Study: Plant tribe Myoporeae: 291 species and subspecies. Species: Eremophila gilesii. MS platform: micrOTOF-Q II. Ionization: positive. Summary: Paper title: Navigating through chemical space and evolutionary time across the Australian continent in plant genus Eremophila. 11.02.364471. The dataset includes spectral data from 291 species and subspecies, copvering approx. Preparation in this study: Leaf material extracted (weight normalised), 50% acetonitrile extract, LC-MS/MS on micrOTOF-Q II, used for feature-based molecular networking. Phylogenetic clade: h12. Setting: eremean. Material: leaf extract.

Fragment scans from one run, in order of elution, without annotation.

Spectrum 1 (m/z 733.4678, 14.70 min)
271.204[4]; 299.200[6]; 313.217[5]; 317.211[14]; 331.227[32]; 332.227[7]; 349.237[100]; 350.239[22]; 367.247[61]; 368.249[13]

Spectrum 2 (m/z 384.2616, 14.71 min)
147.117[60]; 175.148[88]; 211.147[63]; 229.158[41]; 253.196[68]; 271.205[62]; 299.202[100]; 317.211[62]; 331.226[40]; 349.237[66]

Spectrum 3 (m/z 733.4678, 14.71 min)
271.207[4]; 299.201[7]; 313.215[5]; 317.210[13]; 331.226[31]; 332.229[7]; 349.237[100]; 350.239[22]; 367.247[62]; 368.250[14]

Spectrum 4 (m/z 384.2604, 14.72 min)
147.116[62]; 175.149[100]; 211.147[66]; 229.158[52]; 253.197[74]; 271.208[49]; 299.200[93]; 317.209[61]; 331.225[68]; 349.236[61]

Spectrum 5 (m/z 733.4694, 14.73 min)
271.206[5]; 299.203[6]; 313.217[5]; 317.211[12]; 331.226[32]; 332.229[6]; 349.237[100]; 350.241[22]; 367.248[57]; 368.251[13]

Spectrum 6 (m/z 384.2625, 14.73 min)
147.116[56]; 175.147[100]; 211.147[66]; 253.195[66]; 271.204[62]; 289.214[41]; 299.199[92]; 317.212[60]; 331.230[34]; 349.239[50]

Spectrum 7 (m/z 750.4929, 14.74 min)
317.212[3]; 331.226[8]; 349.236[43]; 350.241[10]; 351.238[2]; 367.248[100]; 368.252[19]; 369.259[3]; 384.273[6]; 569.841[2]

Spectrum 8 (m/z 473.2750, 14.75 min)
95.084[47]; 107.088[48]; 109.100[47]; 121.099[42]; 123.116[73]; 133.103[41]; 283.205[48]; 301.219[100]; 317.211[48]; 319.224[52]

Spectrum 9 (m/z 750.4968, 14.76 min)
317.210[2]; 331.225[9]; 332.230[2]; 349.237[45]; 350.241[8]; 367.248[100]; 368.251[19]; 369.259[3]; 384.269[5]; 569.359[2]

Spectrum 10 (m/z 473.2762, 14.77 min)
95.085[37]; 107.086[34]; 109.101[32]; 121.101[46]; 133.101[34]; 159.117[36]; 283.206[42]; 301.214[100]; 317.211[37]; 319.225[71]

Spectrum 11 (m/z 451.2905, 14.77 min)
95.049[27]; 109.099[18]; 113.061[16]; 123.117[32]; 133.099[14]; 135.113[14]; 285.224[22]; 303.233[100]; 304.240[25]; 321.247[29]

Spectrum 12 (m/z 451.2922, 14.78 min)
95.049[18]; 107.085[14]; 109.101[20]; 113.060[14]; 123.117[27]; 149.132[18]; 285.222[27]; 303.231[100]; 304.235[23]; 321.244[28]

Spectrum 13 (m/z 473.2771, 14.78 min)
95.084[41]; 107.085[46]; 109.100[50]; 121.100[68]; 135.115[41]; 173.133[45]; 255.212[40]; 283.200[38]; 301.214[100]; 319.228[90]

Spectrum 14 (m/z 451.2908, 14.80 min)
95.050[21]; 95.084[15]; 107.085[12]; 109.102[12]; 113.059[13]; 123.117[31]; 285.224[22]; 303.231[100]; 304.233[22]; 321.242[26]

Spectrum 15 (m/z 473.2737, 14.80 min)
81.068[27]; 95.084[36]; 107.085[36]; 121.101[34]; 123.116[33]; 149.134[26]; 159.116[23]; 255.210[33]; 301.214[100]; 319.221[52]

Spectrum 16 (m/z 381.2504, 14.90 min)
81.070[34]; 95.086[47]; 107.085[35]; 109.101[35]; 121.101[44]; 123.117[43]; 133.101[30]; 135.114[29]; 147.117[29]; 303.231[100]

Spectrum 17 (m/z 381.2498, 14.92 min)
81.069[31]; 95.086[45]; 107.085[41]; 109.101[42]; 121.101[43]; 123.117[73]; 133.099[33]; 135.116[29]; 285.221[30]; 303.230[100]

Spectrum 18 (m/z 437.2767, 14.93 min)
81.070[41]; 107.086[46]; 109.100[61]; 121.100[44]; 123.118[100]; 135.119[39]; 271.207[48]; 299.200[72]; 317.213[71]; 335.220[59]

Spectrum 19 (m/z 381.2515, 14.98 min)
81.070[30]; 95.086[47]; 107.085[39]; 109.102[36]; 119.086[32]; 121.102[46]; 123.117[58]; 135.117[30]; 285.223[31]; 303.232[100]

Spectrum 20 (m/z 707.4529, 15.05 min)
303.233[25]; 319.229[33]; 321.244[33]; 335.218[22]; 337.239[45]; 339.250[100]; 340.269[23]; 353.232[29]; 355.248[27]; 689.450[20]

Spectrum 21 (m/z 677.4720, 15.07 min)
303.231[10]; 305.248[100]; 306.255[23]; 319.228[16]; 321.247[19]; 322.244[9]; 337.235[25]; 338.245[14]; 339.244[16]; 355.250[25]

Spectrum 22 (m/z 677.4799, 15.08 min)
199.150[10]; 303.238[13]; 305.249[100]; 306.256[24]; 319.224[16]; 321.250[15]; 337.235[29]; 338.240[15]; 339.255[23]; 355.246[31]

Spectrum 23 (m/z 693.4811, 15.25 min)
301.221[22]; 319.223[35]; 320.230[25]; 321.242[35]; 337.239[28]; 339.252[100]; 340.260[23]; 341.268[23]; 355.248[31]; 355.289[18]

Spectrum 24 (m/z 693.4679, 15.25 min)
301.214[14]; 302.220[11]; 317.206[11]; 319.226[31]; 320.236[13]; 321.247[31]; 337.235[30]; 339.251[100]; 340.257[27]; 355.251[28]

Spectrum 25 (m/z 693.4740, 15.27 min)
301.218[17]; 303.232[14]; 319.228[33]; 320.230[18]; 321.241[29]; 337.236[38]; 339.254[100]; 340.261[27]; 355.250[42]; 356.251[12]

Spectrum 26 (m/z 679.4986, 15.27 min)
304.229[7]; 305.247[29]; 321.243[10]; 322.245[12]; 323.256[19]; 338.250[9]; 339.250[100]; 340.259[18]; 341.267[59]; 342.274[13]

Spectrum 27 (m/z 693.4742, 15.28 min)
301.217[12]; 303.231[17]; 319.225[37]; 320.237[9]; 321.241[25]; 337.233[24]; 339.252[100]; 340.253[30]; 355.250[42]; 356.255[6]

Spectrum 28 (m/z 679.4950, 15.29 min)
123.115[5]; 303.233[7]; 305.250[18]; 321.242[19]; 323.264[11]; 325.268[5]; 339.253[100]; 340.257[20]; 341.268[55]; 342.268[10]

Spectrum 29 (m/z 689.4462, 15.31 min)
301.220[38]; 317.208[53]; 319.227[100]; 320.234[21]; 335.219[31]; 337.241[53]; 339.251[53]; 355.247[28]; 671.445[30]; 672.456[22]

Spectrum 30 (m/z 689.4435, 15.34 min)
301.219[39]; 317.211[62]; 319.227[100]; 320.229[34]; 335.217[24]; 337.238[88]; 339.249[77]; 355.251[28]; 671.457[56]; 672.443[26]

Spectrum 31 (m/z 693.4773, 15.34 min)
303.232[12]; 305.250[10]; 319.226[19]; 321.241[19]; 322.245[7]; 337.233[22]; 339.253[100]; 340.254[23]; 355.248[29]; 675.478[10]

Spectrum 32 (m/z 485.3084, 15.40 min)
145.096[12]; 149.131[24]; 191.142[14]; 197.143[11]; 299.199[14]; 299.235[12]; 317.216[20]; 421.309[26]; 467.311[100]; 468.331[41]

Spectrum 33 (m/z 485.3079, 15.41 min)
191.138[9]; 257.186[8]; 299.198[13]; 317.212[13]; 335.221[9]; 421.320[9]; 422.319[8]; 449.297[8]; 467.314[100]; 468.322[27]

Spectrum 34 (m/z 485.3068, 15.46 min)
109.098[11]; 123.116[13]; 173.134[15]; 235.158[11]; 317.214[17]; 335.220[24]; 421.312[20]; 449.300[14]; 467.318[100]; 468.318[60]

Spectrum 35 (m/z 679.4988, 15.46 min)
301.214[18]; 319.224[26]; 337.236[17]; 339.255[25]; 355.246[16]; 625.480[37]; 643.490[30]; 661.500[100]; 662.502[50]; 679.507[64]

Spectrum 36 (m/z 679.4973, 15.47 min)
301.212[22]; 307.267[14]; 319.230[16]; 339.258[20]; 625.475[30]; 626.489[19]; 643.496[18]; 661.503[100]; 662.498[39]; 679.507[55]

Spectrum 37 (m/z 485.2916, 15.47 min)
81.068[21]; 283.206[14]; 299.208[23]; 301.210[14]; 317.212[41]; 335.223[15]; 421.308[24]; 439.319[17]; 467.314[100]; 468.320[28]

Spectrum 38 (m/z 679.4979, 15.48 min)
271.242[14]; 301.220[16]; 307.264[12]; 319.232[19]; 339.250[32]; 625.480[36]; 626.483[14]; 643.491[31]; 661.500[100]; 662.499[51]

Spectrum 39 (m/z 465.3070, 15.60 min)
81.070[30]; 95.085[16]; 109.065[88]; 123.117[23]; 127.074[22]; 135.116[13]; 285.220[29]; 303.231[100]; 304.232[17]; 321.242[27]

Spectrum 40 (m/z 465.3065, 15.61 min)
81.069[32]; 95.084[11]; 109.065[100]; 109.098[11]; 123.118[18]; 127.076[11]; 285.221[24]; 303.232[68]; 304.232[17]; 321.240[17]

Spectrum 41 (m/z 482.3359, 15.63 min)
109.066[74]; 123.118[20]; 127.074[15]; 267.212[12]; 285.220[16]; 303.229[100]; 304.238[20]; 321.242[41]; 322.248[16]; 447.315[19]

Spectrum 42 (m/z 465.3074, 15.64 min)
81.070[28]; 109.065[100]; 109.098[10]; 123.118[16]; 127.075[15]; 267.212[8]; 285.222[16]; 303.232[81]; 304.238[15]; 321.243[24]

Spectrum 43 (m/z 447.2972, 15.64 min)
79.052[8]; 81.070[29]; 95.086[7]; 107.085[7]; 109.065[100]; 110.067[11]; 123.116[15]; 286.222[6]; 303.228[18]; 321.241[8]

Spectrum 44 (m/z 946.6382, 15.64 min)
303.221[2]; 447.315[16]; 448.296[4]; 448.337[4]; 465.318[100]; 466.322[28]; 467.322[5]; 467.395[2]; 482.346[4]; 483.357[2]

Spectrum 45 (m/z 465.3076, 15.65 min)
81.070[32]; 95.086[11]; 109.065[100]; 123.117[20]; 127.075[14]; 267.210[11]; 285.222[18]; 303.232[84]; 304.236[16]; 321.242[23]

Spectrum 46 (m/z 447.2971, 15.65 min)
79.055[10]; 81.070[39]; 109.065[100]; 110.069[12]; 121.098[9]; 123.116[9]; 285.223[8]; 303.233[17]; 304.231[9]; 321.243[12]

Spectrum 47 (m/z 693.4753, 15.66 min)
303.229[18]; 319.225[74]; 320.233[25]; 321.241[35]; 337.236[84]; 339.253[100]; 340.253[23]; 355.251[18]; 675.480[57]; 676.490[26]

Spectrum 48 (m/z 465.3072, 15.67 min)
81.070[33]; 95.086[10]; 109.065[100]; 123.117[23]; 127.075[16]; 267.212[10]; 285.222[19]; 303.232[84]; 304.235[15]; 321.244[21]

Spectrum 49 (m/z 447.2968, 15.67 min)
79.054[7]; 81.070[41]; 95.086[8]; 109.065[100]; 110.068[11]; 123.118[8]; 285.236[7]; 303.232[29]; 304.232[7]; 321.234[10]

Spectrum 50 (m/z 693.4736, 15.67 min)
301.211[19]; 319.228[76]; 320.232[15]; 321.243[23]; 337.240[64]; 339.255[100]; 340.257[26]; 355.242[17]; 675.482[56]; 676.489[29]

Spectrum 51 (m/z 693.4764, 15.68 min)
301.217[18]; 319.228[80]; 320.234[18]; 321.243[23]; 337.237[61]; 339.252[100]; 340.260[27]; 355.249[19]; 675.480[52]; 676.478[23]

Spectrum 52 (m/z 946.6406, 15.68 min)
307.285[1]; 432.122[1]; 447.305[14]; 448.305[4]; 449.316[1]; 465.322[100]; 466.324[29]; 467.333[5]; 482.350[7]; 484.348[1]

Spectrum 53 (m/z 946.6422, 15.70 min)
447.308[12]; 448.307[4]; 465.321[100]; 466.324[30]; 466.495[2]; 467.328[5]; 467.427[2]; 482.343[9]; 482.400[4]; 483.344[3]

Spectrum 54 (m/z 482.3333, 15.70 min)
81.072[17]; 109.064[59]; 110.069[18]; 123.118[25]; 127.072[18]; 285.220[23]; 303.231[100]; 304.245[17]; 321.241[65]; 447.314[17]

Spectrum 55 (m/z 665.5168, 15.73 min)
289.251[8]; 305.207[9]; 305.242[10]; 307.262[17]; 323.253[13]; 325.273[100]; 326.279[20]; 339.239[10]; 341.265[36]; 342.274[14]

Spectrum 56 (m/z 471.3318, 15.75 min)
167.106[47]; 181.122[40]; 187.149[98]; 189.164[100]; 201.163[63]; 203.177[47]; 237.183[41]; 247.166[49]; 407.331[41]; 425.343[97]

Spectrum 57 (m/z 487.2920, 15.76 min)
109.103[16]; 123.116[36]; 133.101[17]; 135.118[18]; 175.151[18]; 257.225[24]; 285.217[33]; 303.233[100]; 304.234[20]; 321.238[32]

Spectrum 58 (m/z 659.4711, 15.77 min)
133.108[10]; 263.210[8]; 285.216[8]; 303.230[42]; 305.242[24]; 319.224[23]; 321.242[100]; 322.240[30]; 323.261[35]; 339.252[17]

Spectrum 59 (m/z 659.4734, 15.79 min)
123.118[8]; 273.220[7]; 303.231[32]; 305.241[21]; 319.220[12]; 321.241[100]; 322.242[27]; 323.260[36]; 339.260[29]; 340.266[11]

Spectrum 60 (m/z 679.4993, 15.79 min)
305.249[100]; 306.253[25]; 321.244[36]; 323.256[38]; 324.262[12]; 325.273[34]; 339.250[74]; 340.261[27]; 661.497[56]; 662.491[30]

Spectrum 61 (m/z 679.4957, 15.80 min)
303.232[25]; 305.249[100]; 306.247[26]; 321.244[27]; 323.255[41]; 325.274[17]; 339.254[93]; 340.256[18]; 661.507[47]; 662.512[35]

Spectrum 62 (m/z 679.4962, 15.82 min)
303.233[13]; 305.248[100]; 306.248[32]; 321.246[25]; 323.256[47]; 325.272[13]; 339.254[94]; 340.253[22]; 661.503[51]; 662.505[25]

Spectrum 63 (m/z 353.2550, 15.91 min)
81.070[67]; 93.070[34]; 95.086[100]; 107.086[48]; 109.101[74]; 121.100[48]; 123.120[39]; 133.100[39]; 135.119[33]; 149.133[31]

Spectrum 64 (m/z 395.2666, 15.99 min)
81.069[26]; 95.086[45]; 107.086[38]; 109.102[39]; 121.100[24]; 123.117[52]; 135.118[44]; 267.205[24]; 285.222[34]; 303.229[100]

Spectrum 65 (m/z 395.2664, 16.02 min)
81.069[28]; 95.086[37]; 107.085[32]; 109.102[33]; 121.101[34]; 123.117[51]; 135.115[25]; 149.132[32]; 285.222[30]; 303.233[100]

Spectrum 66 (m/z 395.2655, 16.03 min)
81.070[24]; 95.086[36]; 107.087[30]; 109.101[29]; 121.101[37]; 123.117[51]; 149.132[24]; 161.132[24]; 285.222[25]; 303.231[100]

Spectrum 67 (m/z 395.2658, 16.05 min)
81.070[25]; 95.086[40]; 107.086[30]; 109.101[40]; 121.100[37]; 123.117[57]; 135.117[29]; 285.220[37]; 303.231[100]; 304.236[25]

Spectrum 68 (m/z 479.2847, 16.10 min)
79.054[14]; 81.068[43]; 82.074[15]; 109.065[100]; 137.131[22]; 153.089[64]; 181.084[22]; 299.198[22]; 317.210[16]; 335.216[22]

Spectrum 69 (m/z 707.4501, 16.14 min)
303.232[16]; 319.226[36]; 321.239[32]; 337.235[29]; 339.253[100]; 340.256[33]; 353.232[21]; 369.222[15]; 673.466[18]; 689.457[17]

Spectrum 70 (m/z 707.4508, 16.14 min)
301.215[13]; 303.232[18]; 319.227[22]; 321.243[22]; 337.236[16]; 339.252[100]; 340.258[23]; 353.227[20]; 355.245[17]; 369.222[16]

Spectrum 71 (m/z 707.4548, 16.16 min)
303.231[15]; 319.228[32]; 321.243[25]; 335.220[12]; 337.246[12]; 339.253[100]; 340.258[27]; 340.314[12]; 369.236[13]; 689.464[13]

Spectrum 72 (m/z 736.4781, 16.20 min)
301.217[16]; 319.231[55]; 337.238[91]; 338.237[21]; 355.253[60]; 356.253[14]; 701.459[100]; 702.468[30]; 719.473[89]; 720.480[52]

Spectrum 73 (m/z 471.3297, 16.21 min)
135.118[70]; 177.163[69]; 189.175[83]; 190.161[45]; 199.138[47]; 205.155[38]; 217.149[42]; 235.167[55]; 301.217[39]; 425.345[100]

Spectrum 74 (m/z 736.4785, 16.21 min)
301.217[10]; 319.227[40]; 320.232[12]; 337.236[44]; 338.241[16]; 355.249[35]; 701.459[75]; 702.465[37]; 719.474[100]; 720.473[43]

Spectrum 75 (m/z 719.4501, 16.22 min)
319.227[100]; 320.230[20]; 337.238[83]; 338.248[19]; 339.256[20]; 347.224[21]; 355.252[35]; 701.472[48]; 702.453[27]; 719.459[19]

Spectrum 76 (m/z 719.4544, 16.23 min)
301.218[28]; 315.195[13]; 319.228[99]; 320.230[16]; 337.239[100]; 338.244[18]; 347.220[38]; 355.247[53]; 701.461[82]; 702.468[47]

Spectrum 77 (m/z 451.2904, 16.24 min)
109.101[33]; 123.117[47]; 221.156[16]; 267.215[16]; 285.222[28]; 303.235[100]; 304.236[18]; 321.240[57]; 322.244[17]; 339.262[21]

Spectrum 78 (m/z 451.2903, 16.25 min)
95.086[13]; 109.101[22]; 123.118[25]; 133.097[16]; 257.223[16]; 285.220[17]; 303.231[100]; 304.236[17]; 321.245[33]; 339.254[22]

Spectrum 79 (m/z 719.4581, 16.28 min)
301.217[24]; 319.229[84]; 320.230[20]; 337.237[100]; 338.239[26]; 339.255[23]; 347.224[21]; 355.248[42]; 701.459[74]; 702.474[28]

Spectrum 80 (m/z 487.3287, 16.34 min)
147.045[63]; 148.050[18]; 163.036[20]; 221.154[15]; 273.181[20]; 423.324[68]; 424.330[26]; 441.344[20]; 469.331[100]; 470.334[31]

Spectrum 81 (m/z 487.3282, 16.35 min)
135.113[8]; 147.044[50]; 148.045[13]; 187.147[11]; 405.322[10]; 423.321[47]; 424.325[25]; 433.317[10]; 469.332[100]; 470.336[25]

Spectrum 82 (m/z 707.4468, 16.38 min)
199.132[9]; 303.227[14]; 319.219[11]; 321.239[20]; 339.253[100]; 340.254[25]; 351.227[11]; 671.450[16]; 689.452[19]; 690.468[12]

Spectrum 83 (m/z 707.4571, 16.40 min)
303.231[26]; 321.241[23]; 333.209[17]; 339.252[100]; 351.216[15]; 353.232[17]; 369.222[15]; 671.457[20]; 689.447[39]; 690.483[15]

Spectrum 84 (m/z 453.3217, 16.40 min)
95.086[29]; 109.100[29]; 119.087[27]; 187.147[39]; 189.161[57]; 201.163[80]; 219.174[100]; 235.166[25]; 407.330[44]; 435.319[27]

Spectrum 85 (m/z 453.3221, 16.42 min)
107.085[38]; 121.100[33]; 187.148[32]; 189.163[75]; 201.164[78]; 205.159[34]; 219.174[100]; 235.172[45]; 407.331[51]; 435.322[33]

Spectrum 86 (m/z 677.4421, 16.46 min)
127.110[13]; 303.223[29]; 305.240[9]; 319.227[50]; 321.239[50]; 322.247[23]; 325.268[9]; 339.249[100]; 340.249[22]; 659.469[8]

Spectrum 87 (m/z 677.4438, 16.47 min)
123.120[7]; 301.226[8]; 303.233[33]; 319.229[48]; 321.243[45]; 322.248[14]; 337.222[7]; 339.251[100]; 340.253[23]; 659.466[15]

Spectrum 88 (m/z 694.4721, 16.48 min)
319.232[20]; 320.234[11]; 321.241[14]; 335.213[8]; 339.251[100]; 340.253[22]; 355.249[10]; 659.458[14]; 675.471[8]; 677.461[13]

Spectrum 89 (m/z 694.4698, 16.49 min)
303.232[6]; 319.225[34]; 320.230[8]; 321.238[18]; 337.235[8]; 339.252[100]; 340.254[30]; 355.241[14]; 659.441[13]; 677.442[14]

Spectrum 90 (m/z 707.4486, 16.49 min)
303.241[11]; 317.211[9]; 319.225[24]; 321.242[30]; 339.254[100]; 340.253[24]; 355.242[9]; 369.226[17]; 689.466[15]; 707.454[10]

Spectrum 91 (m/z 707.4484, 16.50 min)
303.229[14]; 319.226[38]; 320.234[7]; 321.246[20]; 339.252[100]; 340.255[21]; 353.233[10]; 355.244[9]; 369.230[8]; 689.460[11]

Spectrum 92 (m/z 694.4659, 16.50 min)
303.239[11]; 305.253[15]; 319.225[26]; 321.236[25]; 325.276[18]; 339.250[100]; 340.255[31]; 355.262[10]; 675.500[9]; 677.455[17]

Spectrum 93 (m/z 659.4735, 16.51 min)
301.210[8]; 301.258[7]; 303.231[32]; 304.230[9]; 319.229[11]; 321.239[100]; 322.244[28]; 335.233[8]; 339.254[10]; 639.516[7]

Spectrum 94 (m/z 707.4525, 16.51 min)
303.232[13]; 319.231[26]; 321.236[24]; 333.198[8]; 337.232[9]; 339.251[100]; 340.256[19]; 369.226[11]; 689.469[8]; 707.459[14]

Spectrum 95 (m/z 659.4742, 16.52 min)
109.102[8]; 149.137[6]; 303.236[22]; 304.232[7]; 304.301[7]; 319.237[12]; 321.245[100]; 322.243[37]; 323.255[7]; 339.254[11]

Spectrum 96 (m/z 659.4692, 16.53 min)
285.219[4]; 303.229[21]; 304.232[6]; 305.242[6]; 319.226[4]; 321.243[100]; 322.246[22]; 323.259[5]; 339.262[12]; 340.259[7]

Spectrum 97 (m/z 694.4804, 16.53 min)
303.225[13]; 305.249[35]; 319.225[31]; 321.245[16]; 325.272[39]; 339.251[100]; 340.254[28]; 355.248[22]; 677.471[11]; 678.464[11]

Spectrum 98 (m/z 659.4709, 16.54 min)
175.112[4]; 303.234[22]; 304.232[3]; 319.226[4]; 321.242[100]; 322.246[22]; 323.250[6]; 323.303[3]; 339.255[13]; 340.252[5]

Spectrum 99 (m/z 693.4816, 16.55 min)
305.244[40]; 319.226[18]; 321.235[24]; 325.271[48]; 326.278[16]; 337.232[18]; 339.253[100]; 340.252[21]; 355.241[21]; 677.456[15]

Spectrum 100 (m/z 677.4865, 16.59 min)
285.222[7]; 303.230[51]; 304.233[11]; 305.247[6]; 319.226[17]; 321.240[100]; 322.242[26]; 323.259[6]; 339.254[80]; 340.256[16]

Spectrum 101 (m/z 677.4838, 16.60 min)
301.215[8]; 303.233[42]; 304.234[14]; 305.247[10]; 319.231[23]; 320.234[9]; 321.241[100]; 322.247[20]; 339.251[70]; 340.256[17]

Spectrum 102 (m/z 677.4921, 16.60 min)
123.116[11]; 285.217[6]; 303.233[34]; 304.234[6]; 319.227[27]; 321.243[100]; 322.245[23]; 323.259[7]; 339.252[56]; 340.252[15]

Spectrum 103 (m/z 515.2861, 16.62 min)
79.052[2]; 123.112[2]; 145.028[10]; 149.134[2]; 161.142[2]; 177.054[100]; 178.056[11]; 216.148[2]; 303.233[11]; 327.207[2]

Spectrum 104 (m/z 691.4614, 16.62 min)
303.226[29]; 305.245[17]; 321.245[39]; 335.220[30]; 337.235[86]; 338.243[19]; 339.252[100]; 340.259[22]; 353.237[19]; 355.251[38]

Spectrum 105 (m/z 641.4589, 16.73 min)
109.100[4]; 163.113[4]; 201.164[8]; 267.209[9]; 285.221[30]; 286.224[6]; 303.231[100]; 304.234[23]; 321.242[37]; 322.246[10]

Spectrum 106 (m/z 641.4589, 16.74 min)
201.163[9]; 257.221[3]; 267.208[8]; 285.221[28]; 286.228[6]; 303.231[100]; 304.235[22]; 305.238[3]; 321.242[32]; 322.243[8]

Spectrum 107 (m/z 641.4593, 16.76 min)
179.142[3]; 201.165[9]; 257.226[3]; 267.209[8]; 285.222[27]; 286.225[6]; 303.231[100]; 304.234[19]; 321.242[35]; 322.245[8]

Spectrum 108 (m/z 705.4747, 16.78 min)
287.235[14]; 305.248[100]; 306.249[21]; 323.257[64]; 324.257[20]; 339.254[14]; 341.266[65]; 347.221[14]; 687.482[79]; 688.482[48]

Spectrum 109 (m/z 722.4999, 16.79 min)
305.249[97]; 323.260[69]; 341.272[60]; 347.219[18]; 687.483[100]; 688.488[55]; 689.489[17]; 703.473[21]; 705.491[89]; 706.492[42]

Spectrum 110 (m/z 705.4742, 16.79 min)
287.229[18]; 305.248[100]; 306.249[24]; 323.257[78]; 324.264[18]; 341.270[49]; 342.274[19]; 347.223[25]; 687.480[68]; 688.490[37]

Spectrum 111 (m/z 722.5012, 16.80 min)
305.246[62]; 319.223[14]; 323.257[60]; 341.272[40]; 342.271[17]; 687.482[100]; 688.491[45]; 703.470[17]; 705.493[90]; 706.495[45]

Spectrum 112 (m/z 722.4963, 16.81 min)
305.248[57]; 323.256[49]; 324.265[16]; 341.267[55]; 342.273[15]; 687.484[100]; 688.488[38]; 703.466[15]; 705.490[70]; 706.497[32]

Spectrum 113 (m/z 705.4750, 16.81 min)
303.231[15]; 305.245[100]; 306.259[18]; 323.258[71]; 339.254[29]; 341.267[38]; 347.219[18]; 687.487[68]; 688.467[27]; 688.531[17]

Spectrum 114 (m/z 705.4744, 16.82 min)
303.235[37]; 305.252[97]; 319.225[69]; 321.245[30]; 323.257[100]; 339.257[43]; 341.268[52]; 347.221[40]; 687.477[84]; 688.484[47]

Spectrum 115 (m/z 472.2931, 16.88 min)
107.084[6]; 109.102[8]; 149.132[6]; 255.206[10]; 273.221[11]; 283.205[9]; 301.215[39]; 302.216[7]; 319.224[100]; 320.231[24]

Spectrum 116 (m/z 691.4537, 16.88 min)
303.234[12]; 317.214[11]; 319.224[14]; 321.240[22]; 325.274[32]; 335.217[11]; 339.254[100]; 340.255[9]; 353.232[29]; 355.246[12]

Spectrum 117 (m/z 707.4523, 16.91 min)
303.231[19]; 319.227[38]; 321.243[26]; 333.202[9]; 339.252[100]; 340.256[19]; 351.213[10]; 369.226[22]; 689.461[21]; 690.471[10]

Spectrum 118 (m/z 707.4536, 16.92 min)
303.230[22]; 319.225[36]; 321.240[27]; 339.253[100]; 340.255[22]; 351.217[10]; 369.222[15]; 387.232[11]; 689.457[22]; 690.474[9]
